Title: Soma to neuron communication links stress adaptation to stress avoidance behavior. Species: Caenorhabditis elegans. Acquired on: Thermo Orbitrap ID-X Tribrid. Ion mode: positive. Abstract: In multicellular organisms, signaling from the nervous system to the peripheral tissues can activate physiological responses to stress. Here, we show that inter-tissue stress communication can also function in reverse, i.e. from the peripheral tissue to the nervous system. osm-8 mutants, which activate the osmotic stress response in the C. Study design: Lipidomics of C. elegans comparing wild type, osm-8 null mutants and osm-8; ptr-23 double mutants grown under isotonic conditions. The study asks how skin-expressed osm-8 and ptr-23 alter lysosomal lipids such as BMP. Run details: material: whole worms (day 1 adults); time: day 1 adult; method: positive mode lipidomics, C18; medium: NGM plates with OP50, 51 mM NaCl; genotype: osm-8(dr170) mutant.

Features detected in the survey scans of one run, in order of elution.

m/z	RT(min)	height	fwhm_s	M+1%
645.4979	20.55	1.2e5	11	-
768.7068	20.58	1.0e6	8	51
915.8194	20.58	8.7e5	8	-
849.6936	20.58	4.1e5	11	57
504.3530	20.58	2.4e5	57	-
386.2899	20.58	1.2e5	46	-
283.1537	20.58	1.1e5	25	-
469.3924	20.58	1.1e5	34	-
837.6933	20.61	7.5e5	8	-
750.5580	20.61	6.9e5	417	48
460.3631	20.61	4.0e5	146	-
875.7090	20.61	2.2e5	17	81
838.7841	20.61	1.5e5	9	-
463.3095	20.61	1.3e5	32	-
541.4502	20.61	1.2e5	46	-
516.3528	20.61	1.0e5	40	-
734.7017	20.63	8.0e5	6	54
811.6782	20.63	5.1e5	8	59
913.7244	20.63	5.1e5	6	60
863.7080	20.63	4.2e5	9	84
700.6270	20.63	3.8e5	5	-
1012.8653	20.63	2.9e5	9	49
358.2586	20.63	1.9e5	46	-
274.2740	20.63	1.9e5	280	-
394.2796	20.63	1.6e5	38	-
290.2688	20.63	1.2e5	18	-
419.3152	20.63	1.1e5	11	-
289.2566	20.63	1.1e5	125	-
394.2434	20.63	1.0e5	12	-
940.8307	20.66	1.0e6	23	72
749.7152	20.66	6.6e5	9	-
1004.8639	20.66	2.6e5	6	-
280.1623	20.66	1.9e5	78	-
1018.8773	20.66	1.7e5	14	-
560.3787	20.66	1.0e5	15	-
927.7403	20.68	2.1e5	15	-
766.5805	20.68	1.4e5	23	-
502.3736	20.68	1.3e5	15	-
449.2939	20.68	1.3e5	14	-
865.8044	20.71	8.6e5	8	-
825.6942	20.71	4.2e5	9	69
764.7303	20.71	3.0e5	5	-
901.7249	20.71	2.7e5	8	74
688.5204	20.71	2.3e5	140	-
889.7237	20.71	2.3e5	14	82
432.3318	20.71	2.0e5	262	-
464.2852	20.71	1.2e5	12	-
804.8163	20.73	8.6e5	6	61
748.7177	20.73	6.2e5	6	-
838.6969	20.73	5.1e5	6	-
748.7535	20.73	5.0e5	9	-
520.3114	20.73	1.8e5	12	-
458.3110	20.73	1.5e5	81	-
418.3161	20.73	1.1e5	67	-
766.7625	20.76	2.2e5	11	-
400.3055	20.76	1.2e5	41	-
813.6943	20.78	3.8e5	6	-
694.6703	20.78	3.5e5	11	-
903.7394	20.78	1.7e5	12	-
338.3416	20.78	1.5e5	46	-
780.7788	20.78	1.4e5	6	-
518.3686	20.78	1.4e5	41	-
851.7092	20.81	8.2e5	8	69
877.7241	20.83	4.8e5	6	70
508.3478	20.83	1.5e5	41	-
460.2692	20.83	1.3e5	154	-
1020.8943	20.86	8.9e5	6	43
867.8192	20.86	4.8e5	11	23
977.8332	20.86	1.8e5	18	-
408.3682	20.86	1.3e5	63	-
546.3635	20.86	1.2e5	23	-
404.3004	20.86	1.1e5	35	-
839.7096	20.89	9.7e5	5	67
438.3787	20.89	4.3e5	135	-
383.3307	20.89	2.7e5	407	-
464.3216	20.89	2.7e5	8	-
549.4873	20.89	2.2e5	8	-
497.4240	20.89	2.0e5	44	-
420.2953	20.89	1.7e5	28	-
585.4762	20.89	1.6e5	12	-
488.3580	20.89	1.5e5	61	-
492.3530	20.89	1.1e5	21	-
820.8115	20.91	8.5e5	5	-
881.8357	20.91	5.3e5	9	-
702.5359	20.91	2.4e5	332	-
853.7242	20.94	6.3e5	8	42
896.8536	20.94	1.4e5	14	-
1008.8932	20.96	8.5e5	8	65
865.7250	20.96	7.1e5	14	73
860.8391	20.96	5.1e5	9	-
778.7645	20.96	4.9e5	8	56
483.4083	20.96	2.9e5	15	-
827.7824	20.96	2.1e5	11	-
415.2112	20.96	1.5e5	21	-
575.5030	20.99	2.4e5	11	-
732.5477	20.99	1.6e5	14	-
924.8232	21.01	8.2e5	6	-
502.3370	21.01	2.0e5	24	-
469.3925	21.01	1.8e5	20	-
879.7407	21.04	9.4e5	5	53
